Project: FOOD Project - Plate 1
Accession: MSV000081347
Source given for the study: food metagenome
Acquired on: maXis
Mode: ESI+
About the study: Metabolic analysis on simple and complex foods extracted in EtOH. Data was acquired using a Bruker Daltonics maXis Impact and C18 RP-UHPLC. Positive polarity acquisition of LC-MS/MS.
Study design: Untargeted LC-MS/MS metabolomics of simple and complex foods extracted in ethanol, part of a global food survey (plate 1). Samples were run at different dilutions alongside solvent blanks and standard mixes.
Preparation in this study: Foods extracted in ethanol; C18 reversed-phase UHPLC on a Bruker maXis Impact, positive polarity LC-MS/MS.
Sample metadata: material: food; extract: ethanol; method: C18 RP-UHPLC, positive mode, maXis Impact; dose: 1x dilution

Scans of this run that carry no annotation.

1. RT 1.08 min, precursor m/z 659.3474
659.347 100
546.263 11
254.125 8
642.318 4
334.175 4
383.170 3
547.267 3
400.192 3
271.151 3
212.105 2
378.126 2
243.137 2
529.242 2
237.099 1

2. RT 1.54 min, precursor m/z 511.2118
511.212 100
398.128 92
381.104 36
399.134 19
309.115 18
266.078 13
284.086 12
238.079 8
283.097 8
382.100 8
397.202 7
268.130 7
110.073 5
281.108 5

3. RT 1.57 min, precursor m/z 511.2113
398.129 100
511.211 72
381.105 33
309.117 18
284.090 12
268.129 11
399.128 9
266.080 8
397.206 7
466.197 6
397.142 6
400.133 5
352.114 5
382.103 4

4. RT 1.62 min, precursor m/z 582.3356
582.336 100
580.266 16
155.082 11
565.314 9
410.251 9
393.227 7
412.103 7
157.110 6
312.167 6
356.152 5
485.273 5
466.209 5
329.193 5
411.252 5

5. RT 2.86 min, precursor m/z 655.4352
328.222 100
197.128 56
169.133 48
329.224 19
231.169 11
314.170 9
198.131 6
170.136 5
70.065 3
217.118 2
330.228 2

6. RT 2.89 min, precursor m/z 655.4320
328.220 100
197.127 56
169.132 49
314.168 19
329.223 18
231.168 11
198.130 7
170.135 5
217.116 5
70.064 4
315.171 4
339.199 4
634.349 4
652.361 3

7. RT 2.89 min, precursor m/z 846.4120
214.116 100
846.413 83
186.122 56
313.184 54
387.183 38
499.246 37
600.293 36
681.350 34
369.173 32
633.303 29
582.282 24
699.361 22
370.204 20
286.137 19

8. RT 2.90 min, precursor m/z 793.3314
173.127 100
201.121 79
644.282 69
793.333 68
244.090 66
373.132 58
573.245 52
355.121 49
445.187 41
330.162 41
462.215 40
315.127 32
444.169 29
227.064 27

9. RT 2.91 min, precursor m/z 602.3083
228.132 100
244.090 65
357.173 60
86.096 43
472.200 42
340.147 32
359.117 32
294.142 31
183.111 30
211.106 29
200.137 27
246.143 27
226.080 25
455.174 22

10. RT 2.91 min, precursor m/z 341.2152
129.101 100
208.106 73
116.069 71
181.096 52
180.111 51
70.065 29
209.090 24
336.199 24
84.080 24
226.153 21
84.043 19
86.095 16
204.139 14
83.060 12

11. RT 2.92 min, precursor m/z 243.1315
84.043 100
86.095 64
132.101 29
197.126 9
85.046 6
87.098 4

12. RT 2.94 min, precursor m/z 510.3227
213.121 100
199.142 26
171.147 23
214.124 12
116.069 10
70.065 5
197.126 5
200.145 3
72.080 3
312.188 3
169.132 3
172.150 3
298.209 2

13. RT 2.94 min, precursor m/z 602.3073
228.132 100
244.090 67
357.173 59
86.096 45
472.199 40
340.147 34
294.142 32
183.111 32
246.142 31
359.116 31
211.105 30
200.137 30
226.080 25
183.147 22

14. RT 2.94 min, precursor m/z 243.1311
84.043 100
86.095 76
132.100 21
197.126 10
87.099 4
85.046 3
129.063 3
152.108 2
141.066 2
215.080 2

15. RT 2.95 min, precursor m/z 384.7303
129.101 100
226.152 94
105.064 50
325.220 49
116.069 47
256.163 19
70.064 17
84.080 17
181.059 17
216.095 17
126.053 17
369.246 15
164.033 14
210.158 12

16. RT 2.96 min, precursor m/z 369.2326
169.132 100
155.080 51
70.064 41
127.085 32
175.117 31
197.126 24
354.210 23
257.157 11
226.152 11
86.095 10
158.091 10
170.134 9
254.147 9
185.163 7

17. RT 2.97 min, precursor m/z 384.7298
129.101 100
226.153 84
105.064 50
325.219 49
116.069 46
70.065 24
256.162 20
84.079 18
126.053 17
181.059 16
216.095 15
369.246 12
164.032 12
210.157 12

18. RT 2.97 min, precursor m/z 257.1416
110.070 100
120.079 25
86.095 17
70.065 15
235.116 10
166.059 7
83.059 6
178.132 6
93.044 5
111.072 5
103.053 5
234.121 4
138.065 3
171.147 3

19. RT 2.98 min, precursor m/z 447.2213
205.098 100
157.095 77
233.093 48
116.069 21
206.100 11
215.137 10
158.098 7
234.095 5
104.050 4
101.070 4
207.095 3
129.100 3
332.161 3
72.080 3

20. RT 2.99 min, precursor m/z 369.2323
169.131 100
155.079 48
70.064 47
175.117 31
127.085 29
197.126 22
354.209 22
257.157 11
170.135 10
226.152 10
158.090 9
86.095 9
254.146 8
185.162 7

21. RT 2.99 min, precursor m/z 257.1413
110.070 100
120.079 26
86.095 17
70.064 14
235.116 10
178.131 7
166.059 7
83.059 6
111.072 6
93.044 5
103.053 5
234.120 4
251.146 3
138.065 3

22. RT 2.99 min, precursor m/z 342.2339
86.095 100
116.069 86
199.178 40
229.152 17
70.064 10
87.098 6
227.172 6
117.072 4
200.181 4
110.069 3

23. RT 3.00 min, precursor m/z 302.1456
159.090 100
132.079 33
170.058 15
130.063 12
160.092 9
144.079 8
142.063 8
114.053 7
116.069 7
285.120 4
125.069 4
133.082 3
70.065 3

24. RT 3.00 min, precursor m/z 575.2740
428.208 100
217.130 64
331.157 57
245.125 44
575.275 33
120.079 32
226.115 25
429.210 22
70.064 15
234.105 12
332.160 9
218.134 9
217.080 8
216.094 7

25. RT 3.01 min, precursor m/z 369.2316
169.131 100
70.064 56
155.079 52
127.084 34
175.116 32
354.208 22
197.126 21
257.157 12
158.090 10
226.152 10
170.134 10
86.095 8
116.069 7
254.146 7

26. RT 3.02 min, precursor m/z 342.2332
86.095 100
116.069 84
199.177 41
229.151 16
70.065 8
227.172 5
117.072 5
87.099 4
200.181 4
129.099 3
110.069 3
202.106 2

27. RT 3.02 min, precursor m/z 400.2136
129.100 100
155.080 53
226.152 50
136.073 48
70.064 39
120.079 36
127.085 36
185.162 33
110.069 31
116.069 28
86.095 28
389.213 28
72.080 27
231.120 25

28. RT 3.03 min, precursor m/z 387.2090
244.162 100
147.110 40
215.136 39
197.125 31
86.095 30
129.100 28
70.064 17
104.051 16
130.085 15
84.043 15
189.067 15
226.151 14
245.165 13
129.064 13

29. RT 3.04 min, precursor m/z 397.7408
129.100 100
155.079 81
70.064 54
127.084 53
226.151 48
136.073 42
185.162 42
86.095 42
72.080 41
120.078 39
110.069 38
84.079 31
116.068 31
231.120 29

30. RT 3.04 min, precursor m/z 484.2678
183.146 100
169.131 96
197.125 90
173.089 57
256.125 50
341.212 42
70.064 25
116.068 24
286.171 19
155.079 18
310.207 16
482.289 16
159.074 14
240.166 13
